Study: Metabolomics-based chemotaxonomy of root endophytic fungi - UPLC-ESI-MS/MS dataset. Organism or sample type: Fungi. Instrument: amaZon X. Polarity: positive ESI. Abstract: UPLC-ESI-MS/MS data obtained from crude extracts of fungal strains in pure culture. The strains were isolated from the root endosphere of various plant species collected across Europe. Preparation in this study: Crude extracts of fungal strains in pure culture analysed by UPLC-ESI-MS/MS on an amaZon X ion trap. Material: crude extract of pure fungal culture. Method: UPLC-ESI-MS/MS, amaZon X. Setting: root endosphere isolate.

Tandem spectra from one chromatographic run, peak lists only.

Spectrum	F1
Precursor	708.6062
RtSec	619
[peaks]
- 691.245 : 999
- 689.237 : 449
- 688.296 : 387
- 692.300 : 367
- 690.316 : 252
- 634.228 : 162
- 690.123 : 162
- 529.066 : 152
- 672.244 : 148
- 645.243 : 140
- 664.367 : 123
- 629.157 : 114
- 579.140 : 112
- 688.961 : 104
- 657.227 : 102
- 277.235 : 101
- 484.235 : 100
- 235.039 : 97
- 677.104 : 95
- 539.215 : 95
- 668.133 : 93
- 678.137 : 93
- 307.103 : 93
- 558.246 : 90
- 672.995 : 89
- 366.096 : 89
- 621.315 : 89
- 644.081 : 85
- 408.172 : 81
- 675.137 : 80
- 562.283 : 79
- 676.219 : 78
- 333.204 : 78
- 698.241 : 77
- 507.162 : 74
- 530.144 : 72

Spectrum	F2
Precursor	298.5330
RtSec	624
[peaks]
- 280.112 : 999
- 278.118 : 762
- 282.037 : 638
- 141.113 : 592
- 280.812 : 480
- 263.159 : 433
- 112.989 : 427
- 281.216 : 407
- 187.022 : 352
- 221.116 : 340
- 226.023 : 324
- 225.084 : 316
- 153.020 : 293
- 211.147 : 279
- 243.241 : 259
- 179.977 : 252
- 190.022 : 242
- 199.084 : 229
- 260.178 : 229
- 254.147 : 210
- 245.178 : 206
- 200.053 : 201
- 149.053 : 192
- 171.084 : 189
- 167.208 : 173
- 247.147 : 151
- 161.147 : 145
- 182.114 : 124
- 203.022 : 123
- 270.272 : 113
- 194.958 : 91
- 111.021 : 73
- 253.183 : 58

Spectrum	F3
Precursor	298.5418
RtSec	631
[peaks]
- 280.035 : 999
- 180.037 : 487
- 279.772 : 340
- 282.143 : 225
- 279.090 : 183
- 263.112 : 166
- 280.138 : 158
- 245.258 : 151
- 119.076 : 147
- 269.070 : 117
- 192.147 : 106
- 138.991 : 103
- 221.095 : 95
- 179.127 : 86
- 207.081 : 81
- 199.926 : 75
- 177.210 : 70
- 281.102 : 70
- 246.165 : 63
- 195.055 : 61
- 150.084 : 61
- 261.929 : 55
- 209.085 : 51
- 185.235 : 49
- 232.959 : 49
- 223.053 : 47
- 189.131 : 45
- 170.928 : 44
- 178.084 : 39
- 187.112 : 38
- 227.272 : 37
- 247.021 : 36
- 280.922 : 35
- 142.053 : 35

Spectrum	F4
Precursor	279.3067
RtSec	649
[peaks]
- 208.082 : 999
- 148.991 : 253
- 181.033 : 228
- 209.066 : 172
- 191.102 : 163
- 205.008 : 148
- 135.060 : 133
- 121.061 : 123
- 145.133 : 122
- 177.026 : 119
- 167.070 : 94
- 173.074 : 88
- 137.100 : 85
- 163.090 : 77
- 158.992 : 66
- 259.100 : 61
- 107.105 : 58
- 131.071 : 55
- 195.114 : 53
- 219.125 : 52
- 169.043 : 51
- 204.165 : 48
- 109.134 : 47
- 139.104 : 47
- 265.149 : 46
- 201.022 : 46
- 223.170 : 44
- 261.124 : 44
- 165.145 : 43
- 207.050 : 41
- 133.039 : 40
- 243.164 : 34
- 155.107 : 31

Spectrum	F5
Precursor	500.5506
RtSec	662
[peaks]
- 482.359 : 999
- 483.328 : 302
- 419.207 : 200
- 236.089 : 90
- 481.349 : 79
- 484.308 : 65
- 485.255 : 60
- 421.207 : 53
- 420.219 : 30

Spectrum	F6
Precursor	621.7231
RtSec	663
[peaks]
- 307.070 : 999
- 603.310 : 142
- 308.085 : 129
- 365.126 : 103
- 221.019 : 42
- 604.352 : 40
- 289.032 : 37
- 264.123 : 36
- 309.069 : 32

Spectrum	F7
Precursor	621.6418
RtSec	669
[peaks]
- 307.097 : 999
- 585.301 : 483
- 603.283 : 330
- 308.117 : 145
- 602.307 : 139
- 586.201 : 126
- 605.398 : 122
- 365.165 : 121
- 604.290 : 100
- 575.337 : 93
- 264.034 : 74
- 464.132 : 61
- 601.855 : 58
- 606.553 : 55
- 242.090 : 55
- 603.020 : 52
- 491.404 : 51
- 515.905 : 49
- 605.055 : 46
- 562.293 : 44
- 607.014 : 43
- 591.136 : 41
- 530.247 : 39
- 363.087 : 39
- 366.116 : 36
- 391.036 : 35
- 221.096 : 35
- 536.209 : 34
- 319.075 : 34
- 451.216 : 34
- 547.304 : 33
- 587.365 : 33
- 495.351 : 32
- 576.099 : 32
- 548.284 : 32
- 333.130 : 31

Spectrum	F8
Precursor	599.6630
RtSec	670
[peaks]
- 581.327 : 999
- 582.270 : 445
- 583.334 : 141
- 580.234 : 102
- 563.264 : 89
- 309.288 : 62
- 571.468 : 62
- 415.142 : 50
- 383.259 : 48
- 580.408 : 45
- 343.139 : 44
- 512.169 : 43
- 539.218 : 43
- 384.345 : 42
- 456.140 : 40
- 215.102 : 40
- 409.207 : 40
- 411.216 : 39
- 537.368 : 38
- 525.330 : 37
- 571.207 : 36
- 224.022 : 32
- 511.310 : 31
- 554.224 : 31
- 344.171 : 31
- 496.220 : 30

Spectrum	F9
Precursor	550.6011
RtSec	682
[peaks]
- 236.043 : 999
- 237.054 : 148
- 238.062 : 129
- 294.063 : 125
- 439.199 : 110
- 171.010 : 107
- 528.804 : 84
- 504.387 : 84
- 533.142 : 80
- 167.103 : 65
- 463.258 : 64
- 534.148 : 61
- 515.160 : 57
- 531.312 : 50
- 480.239 : 49
- 516.153 : 48
- 295.075 : 46
- 385.240 : 45
- 391.147 : 44
- 512.930 : 42
- 482.428 : 41
- 272.128 : 39
- 424.335 : 39
- 448.336 : 38
- 467.225 : 38
- 249.991 : 38
- 425.053 : 35
- 490.246 : 35
- 382.053 : 30
- 501.053 : 30

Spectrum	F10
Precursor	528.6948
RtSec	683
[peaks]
- 510.359 : 999
- 511.317 : 668
- 273.104 : 202
- 255.058 : 110
- 512.308 : 106
- 473.332 : 95
- 483.432 : 52
- 172.081 : 50
- 501.419 : 46
- 274.159 : 33

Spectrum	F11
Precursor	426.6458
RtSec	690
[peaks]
- 407.213 : 999
- 337.150 : 785
- 365.115 : 744
- 409.253 : 521
- 408.229 : 382
- 338.144 : 332
- 389.237 : 218
- 311.254 : 181
- 301.122 : 152
- 303.160 : 151
- 366.129 : 145
- 285.135 : 123
- 391.222 : 111
- 325.201 : 94
- 283.092 : 93
- 379.285 : 93
- 309.173 : 79
- 231.181 : 79
- 323.211 : 79
- 351.273 : 75
- 319.087 : 69
- 367.254 : 68
- 355.200 : 68
- 381.312 : 65
- 406.823 : 64
- 247.133 : 64
- 339.152 : 64
- 281.122 : 64
- 161.090 : 60
- 410.191 : 55
- 257.106 : 55
- 354.261 : 54
- 207.050 : 51
- 265.079 : 51
- 327.267 : 48
- 282.272 : 48

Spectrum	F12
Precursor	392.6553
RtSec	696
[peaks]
- 172.120 : 999
- 174.077 : 726
- 159.100 : 606
- 173.080 : 443
- 268.143 : 385
- 266.090 : 375
- 130.099 : 338
- 147.129 : 316
- 145.072 : 294
- 267.136 : 294
- 201.140 : 251
- 120.151 : 243
- 175.155 : 235
- 364.193 : 219
- 252.051 : 206
- 161.050 : 204
- 131.064 : 200
- 249.153 : 195
- 240.043 : 182
- 186.060 : 177
- 215.133 : 163
- 375.358 : 163
- 209.171 : 151
- 119.117 : 150
- 188.141 : 148
- 223.036 : 140
- 326.239 : 140
- 251.070 : 138
- 146.096 : 133
- 213.131 : 130
- 377.230 : 129
- 144.052 : 128
- 135.119 : 123
- 226.048 : 121
- 132.041 : 120
- 160.014 : 120

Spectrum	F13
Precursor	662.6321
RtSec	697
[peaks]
- 336.132 : 999
- 549.220 : 984
- 449.217 : 275
- 550.205 : 244
- 337.128 : 199
- 218.071 : 148
- 354.122 : 123
- 236.031 : 62
- 450.224 : 57
- 551.219 : 56
- 467.220 : 36
- 219.083 : 31

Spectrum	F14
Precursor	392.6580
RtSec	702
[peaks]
- 172.074 : 999
- 174.090 : 587
- 157.047 : 562
- 266.200 : 556
- 201.160 : 530
- 373.282 : 503
- 268.213 : 500
- 249.055 : 463
- 267.122 : 454
- 145.101 : 432
- 303.173 : 429
- 159.101 : 424
- 364.213 : 420
- 173.030 : 393
- 215.136 : 376
- 252.110 : 369
- 146.088 : 342
- 161.195 : 333
- 375.187 : 309
- 363.224 : 299
- 160.076 : 287
- 184.087 : 287
- 377.225 : 274
- 176.067 : 271
- 321.099 : 271
- 162.158 : 270
- 198.075 : 261
- 265.257 : 260
- 318.765 : 256
- 223.214 : 251
- 213.136 : 244
- 154.961 : 243
- 144.037 : 241
- 149.166 : 231
- 376.353 : 229
- 163.191 : 225

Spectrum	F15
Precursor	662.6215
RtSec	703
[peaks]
- 336.122 : 999
- 549.220 : 913
- 449.225 : 219
- 550.246 : 193
- 337.129 : 184
- 218.067 : 103
- 578.299 : 88
- 354.182 : 76
- 450.284 : 55
- 551.088 : 52
- 645.288 : 51
- 535.194 : 51
- 236.011 : 45
- 644.194 : 44
- 607.274 : 43
- 644.468 : 40
- 604.197 : 39
- 627.287 : 38
- 481.055 : 37
- 501.991 : 36
- 616.381 : 36
- 625.114 : 35
- 643.243 : 34
- 591.075 : 34
- 543.053 : 33
- 635.270 : 33
- 322.114 : 32

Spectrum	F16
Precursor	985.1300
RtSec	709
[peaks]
- 956.641 : 999
- 957.589 : 424
- 843.544 : 250
- 844.524 : 167
- 958.567 : 145
- 899.558 : 117
- 786.464 : 105
- 871.555 : 86
- 787.534 : 75
- 730.469 : 74
- 966.585 : 52
- 870.629 : 50
- 731.516 : 47
- 940.629 : 39
- 775.486 : 38
- 872.604 : 37
- 673.351 : 35
- 853.614 : 33
- 900.678 : 33

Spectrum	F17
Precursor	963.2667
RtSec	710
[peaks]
- 849.509 : 999
- 850.460 : 400
- 736.423 : 282
- 623.343 : 256
- 679.417 : 157
- 510.313 : 107
- 566.282 : 96
- 792.478 : 91
- 737.413 : 85
- 624.355 : 82
- 453.233 : 80
- 944.616 : 78
- 680.456 : 51
- 567.272 : 47
- 793.431 : 39
- 397.222 : 35
- 750.446 : 34
- 821.560 : 34
- 945.533 : 33
- 831.546 : 31

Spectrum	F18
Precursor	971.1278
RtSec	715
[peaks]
- 942.650 : 999
- 943.595 : 433
- 829.497 : 185
- 944.622 : 132
- 830.535 : 95
- 856.590 : 85
- 885.588 : 79
- 772.446 : 69
- 716.415 : 67
- 952.578 : 57
- 773.454 : 41
- 886.534 : 41
- 858.579 : 35
- 717.473 : 35
- 546.282 : 32
- 754.458 : 32

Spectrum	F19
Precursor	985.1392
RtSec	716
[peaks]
- 956.622 : 999
- 957.606 : 446
- 843.536 : 223
- 844.550 : 130
- 958.573 : 127
- 966.573 : 81
- 899.488 : 68
- 857.558 : 67
- 871.554 : 57
- 730.441 : 54
- 870.551 : 53
- 786.536 : 51
- 967.617 : 43
- 900.583 : 42
- 617.359 : 41
- 885.598 : 37
- 673.401 : 34
- 940.543 : 33
- 858.527 : 32

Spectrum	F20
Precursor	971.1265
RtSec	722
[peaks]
- 942.637 : 999
- 943.581 : 490
- 829.519 : 167
- 944.640 : 135
- 830.519 : 85
- 857.574 : 74
- 885.532 : 73
- 772.488 : 68
- 952.583 : 64
- 856.550 : 55
- 886.569 : 53
- 926.571 : 39
- 716.434 : 39
- 773.475 : 39
- 839.507 : 39

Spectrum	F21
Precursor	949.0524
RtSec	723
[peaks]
- 835.491 : 999
- 836.485 : 472
- 623.370 : 434
- 849.528 : 385
- 920.590 : 308
- 736.444 : 198
- 850.497 : 189
- 609.349 : 188
- 921.555 : 138
- 510.253 : 130
- 778.460 : 120
- 624.346 : 115
- 453.331 : 114
- 340.197 : 107
- 326.232 : 85
- 566.274 : 78
- 708.469 : 74
- 722.341 : 65
- 397.192 : 64
- 496.294 : 51
- 439.281 : 43
- 610.276 : 39
- 737.438 : 37
- 779.480 : 35
- 511.360 : 34

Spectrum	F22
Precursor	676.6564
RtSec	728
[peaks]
- 563.239 : 999
- 336.102 : 929
- 350.144 : 552
- 549.217 : 405
- 463.242 : 323
- 564.291 : 217
- 449.175 : 184
- 337.170 : 179
- 550.216 : 100
- 351.110 : 80
- 218.080 : 72
- 354.060 : 68
- 464.150 : 49
- 481.290 : 47
- 236.044 : 45
- 232.114 : 40
- 368.096 : 37
- 231.935 : 35
- 233.132 : 31

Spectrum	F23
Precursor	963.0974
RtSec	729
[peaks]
- 849.530 : 999
- 850.485 : 414
- 623.354 : 366
- 736.450 : 184
- 934.605 : 166
- 510.305 : 131
- 637.320 : 101
- 340.219 : 89
- 863.497 : 88
- 624.377 : 87
- 935.564 : 78
- 750.370 : 77
- 792.450 : 77
- 566.328 : 75
- 609.311 : 71
- 956.551 : 70
- 737.452 : 67
- 453.278 : 62
- 496.251 : 57
- 397.204 : 42
- 524.336 : 42
- 750.573 : 42
- 467.332 : 41
- 354.228 : 41
- 957.510 : 40
- 751.475 : 40
- 511.308 : 40
- 708.447 : 38
- 580.318 : 37
- 722.520 : 32

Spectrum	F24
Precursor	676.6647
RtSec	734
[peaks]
- 336.149 : 999
- 563.185 : 800
- 481.194 : 510
- 350.145 : 447
- 549.240 : 424
- 449.180 : 287
- 463.252 : 251
- 564.210 : 221
- 337.103 : 207
- 550.259 : 162
- 351.159 : 161
- 659.294 : 122
- 658.227 : 111
- 354.143 : 90
- 482.198 : 86
- 660.617 : 80
- 368.212 : 76
- 657.916 : 74
- 217.966 : 67
- 660.112 : 66
- 631.417 : 65
- 666.084 : 63
- 450.249 : 62
- 630.325 : 62
- 231.993 : 61
- 565.264 : 60
- 649.334 : 55
- 380.161 : 54
- 640.303 : 53
- 236.047 : 51
- 657.344 : 49
- 527.319 : 48
- 551.253 : 47
- 465.372 : 46
- 464.251 : 44
- 639.178 : 44

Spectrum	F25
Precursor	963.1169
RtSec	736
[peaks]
- 849.523 : 999
- 850.485 : 393
- 623.340 : 299
- 934.579 : 176
- 736.397 : 170
- 935.593 : 118
- 354.216 : 95
- 624.337 : 91
- 566.336 : 78
- 340.167 : 67
- 453.316 : 64
- 510.307 : 63
- 609.322 : 58
- 792.536 : 55
- 737.457 : 50
- 708.456 : 48
- 637.357 : 34

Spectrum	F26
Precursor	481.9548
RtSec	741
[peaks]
- 355.153 : 999
- 227.093 : 357
- 425.251 : 344
- 340.191 : 262
- 356.172 : 197
- 453.275 : 172
- 199.157 : 120
- 142.040 : 98
- 397.165 : 74
- 425.686 : 72
- 241.146 : 44
- 228.092 : 39
- 375.678 : 38
- 295.098 : 35
- 339.839 : 32

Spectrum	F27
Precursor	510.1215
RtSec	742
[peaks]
- 486.688 : 999
- 354.153 : 763
- 500.740 : 749
- 382.690 : 537
- 411.737 : 525
- 439.240 : 479
- 354.666 : 477
- 454.120 : 424
- 355.118 : 403
- 496.212 : 394
- 466.288 : 380
- 326.137 : 359
- 501.742 : 323
- 340.122 : 318
- 494.681 : 288
- 451.154 : 287
- 455.267 : 266
- 495.713 : 266
- 453.110 : 259
- 327.201 : 252
- 383.696 : 246
- 481.271 : 242
- 444.191 : 240
- 411.263 : 235
- 501.185 : 233
- 410.663 : 223
- 410.156 : 221
- 468.240 : 214
- 440.701 : 213
- 356.189 : 210
- 459.661 : 210
- 438.203 : 208
- 487.185 : 208
- 309.234 : 202
- 440.242 : 191
- 381.674 : 183

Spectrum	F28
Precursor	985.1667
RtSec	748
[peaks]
- 956.622 : 999
- 957.605 : 522
- 958.554 : 154
- 843.491 : 136
- 786.508 : 105
- 844.449 : 91
- 730.426 : 74
- 899.499 : 70
- 731.376 : 55
- 899.748 : 53
- 966.577 : 51
- 900.576 : 49
- 967.637 : 48
- 504.338 : 46
- 872.521 : 46
- 871.624 : 45
- 870.497 : 44
- 673.339 : 44
- 776.463 : 43
- 787.512 : 40
- 618.328 : 38
- 844.670 : 32
- 674.311 : 31
- 940.592 : 31

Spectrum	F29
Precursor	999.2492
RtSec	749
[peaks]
- 970.680 : 999
- 971.621 : 533
- 972.591 : 161
- 857.579 : 154
- 858.590 : 106
- 800.505 : 76
- 913.609 : 72
- 744.506 : 72
- 885.628 : 62
- 980.668 : 54
- 884.597 : 48
- 801.501 : 47
- 954.633 : 40
- 914.612 : 40
- 745.458 : 37
- 559.337 : 35
- 899.513 : 35

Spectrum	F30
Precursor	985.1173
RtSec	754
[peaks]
- 956.655 : 999
- 957.621 : 450
- 958.620 : 154
- 843.572 : 110
- 730.437 : 82
- 844.522 : 79
- 899.592 : 72
- 870.605 : 54
- 871.582 : 50
- 731.396 : 48
- 786.537 : 48
- 900.615 : 42
- 673.398 : 39
- 787.492 : 39
- 940.630 : 38
- 966.544 : 37
- 560.300 : 33
- 853.540 : 30

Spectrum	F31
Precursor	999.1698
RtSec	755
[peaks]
- 970.669 : 999
- 971.632 : 595
- 857.544 : 158
- 972.584 : 139
- 858.568 : 102
- 800.509 : 86
- 884.583 : 77
- 885.549 : 75
- 980.632 : 74
- 744.421 : 74
- 913.625 : 65
- 801.550 : 51
- 745.510 : 50
- 631.423 : 45
- 914.691 : 44
- 790.458 : 36
- 730.489 : 35
- 886.641 : 33
- 955.639 : 30

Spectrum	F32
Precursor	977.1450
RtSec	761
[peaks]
- 863.560 : 999
- 864.502 : 408
- 637.364 : 315
- 948.592 : 199
- 750.461 : 192
- 354.232 : 181
- 623.322 : 132
- 510.272 : 105
- 580.343 : 100
- 638.374 : 96
- 949.576 : 92
- 467.278 : 81
- 722.502 : 65
- 751.422 : 52
- 524.313 : 50
- 807.591 : 39
- 624.338 : 38
- 806.416 : 37
- 355.193 : 32
- 511.263 : 31

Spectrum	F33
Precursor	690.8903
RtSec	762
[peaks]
- 563.268 : 999
- 350.151 : 960
- 577.238 : 774
- 336.089 : 588
- 410.166 : 433
- 463.231 : 317
- 351.153 : 184
- 564.268 : 168
- 411.021 : 150
- 673.219 : 129
- 232.112 : 121
- 368.076 : 118
- 518.242 : 112
- 218.086 : 110
- 513.234 : 106
- 478.214 : 102
- 512.203 : 93
- 579.332 : 86
- 578.170 : 84
- 514.203 : 80
- 674.261 : 77
- 681.022 : 75
- 682.588 : 72
- 477.187 : 71
- 267.116 : 68
- 353.906 : 65
- 268.209 : 62
- 226.053 : 58
- 464.221 : 57
- 337.123 : 57
- 235.022 : 57
- 517.703 : 57
- 479.180 : 55
- 388.055 : 54
- 334.086 : 52
- 568.178 : 51

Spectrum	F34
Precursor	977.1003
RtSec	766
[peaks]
- 863.518 : 999
- 864.476 : 372
- 637.337 : 284
- 948.642 : 269
- 354.192 : 168
- 623.426 : 147
- 750.419 : 142
- 638.398 : 107
- 949.640 : 102
- 510.311 : 87
- 806.515 : 85
- 467.271 : 76
- 580.304 : 65
- 751.513 : 59
- 722.467 : 49
- 524.309 : 49
- 468.315 : 43

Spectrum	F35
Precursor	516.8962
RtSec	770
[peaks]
- 507.725 : 999
- 361.671 : 814
- 361.186 : 808
- 446.220 : 789
- 362.134 : 672
- 474.196 : 554
- 460.217 : 504
- 383.692 : 501
- 389.655 : 485
- 210.125 : 465
- 502.714 : 455
- 418.670 : 410
- 453.194 : 379
- 460.689 : 335
- 452.184 : 335
- 509.179 : 333
- 494.212 : 318
- 417.707 : 285
- 323.320 : 283
- 508.806 : 276
- 333.114 : 270
- 472.670 : 269
- 418.248 : 262
- 438.194 : 257
- 508.213 : 254
- 500.702 : 250
- 390.676 : 238
- 333.732 : 231
- 224.117 : 229
- 437.221 : 226
- 326.138 : 223
- 419.249 : 219
- 483.178 : 198
- 495.218 : 196
- 306.046 : 193
- 474.752 : 188

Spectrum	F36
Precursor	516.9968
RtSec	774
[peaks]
- 361.163 : 999
- 361.688 : 832
- 507.707 : 757
- 389.713 : 561
- 460.213 : 460
- 362.222 : 414
- 327.162 : 376
- 508.293 : 374
- 383.657 : 343
- 417.684 : 333
- 475.165 : 331
- 363.163 : 302
- 502.759 : 301
- 333.151 : 296
- 474.184 : 289
- 210.149 : 284
- 473.238 : 272
- 362.685 : 266
- 487.101 : 264
- 508.733 : 238
- 446.196 : 236
- 418.693 : 224
- 483.199 : 224
- 506.721 : 220
- 427.220 : 215
- 224.208 : 214
- 408.747 : 212
- 326.160 : 212
- 375.208 : 204
- 509.173 : 199
- 494.709 : 193
- 501.708 : 192
- 431.673 : 188
- 454.133 : 187
- 481.243 : 179
- 418.276 : 174

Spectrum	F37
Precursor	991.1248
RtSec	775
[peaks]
- 877.564 : 999
- 637.330 : 418
- 878.600 : 284
- 962.634 : 220
- 984.593 : 166
- 750.451 : 144
- 368.265 : 110
- 638.371 : 103
- 580.308 : 83
- 963.641 : 78
- 524.327 : 77
- 985.656 : 75
- 651.382 : 69
- 467.271 : 67
- 751.409 : 60
- 354.222 : 54
- 722.505 : 50
- 581.327 : 48
- 764.424 : 47
- 820.491 : 38
- 411.162 : 33
- 538.299 : 31

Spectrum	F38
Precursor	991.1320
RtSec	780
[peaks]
- 877.545 : 999
- 637.356 : 272
- 878.602 : 226
- 651.375 : 157
- 962.638 : 123
- 368.233 : 112
- 750.431 : 101
- 354.272 : 94
- 764.434 : 88
- 467.236 : 83
- 580.379 : 76
- 876.889 : 51
- 963.592 : 49
- 524.329 : 49
- 972.559 : 45
- 411.273 : 44
- 638.396 : 44
- 820.560 : 43
- 538.348 : 38
- 751.581 : 38
- 722.492 : 35
- 500.289 : 31

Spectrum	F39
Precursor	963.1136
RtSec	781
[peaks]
- 849.519 : 999
- 623.314 : 227
- 736.391 : 167
- 354.218 : 145
- 850.544 : 126
- 609.315 : 103
- 934.495 : 101
- 566.339 : 76
- 934.713 : 72
- 792.418 : 49
- 524.286 : 47
- 708.382 : 41
- 737.393 : 39
- 496.187 : 39
- 453.267 : 39
- 637.261 : 36
- 510.390 : 33
- 496.351 : 33
- 467.235 : 32
- 624.339 : 31
- 340.175 : 30

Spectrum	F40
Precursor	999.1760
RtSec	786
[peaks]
- 970.643 : 999
- 971.656 : 462
- 857.594 : 170
- 972.661 : 120
- 858.583 : 103
- 913.552 : 90
- 884.522 : 88
- 800.552 : 86
- 801.451 : 71
- 745.476 : 53
- 914.485 : 44
- 980.568 : 42
- 574.324 : 41
- 885.587 : 41
- 886.573 : 38
- 744.432 : 37
- 867.674 : 34
- 631.326 : 31
- 768.447 : 31
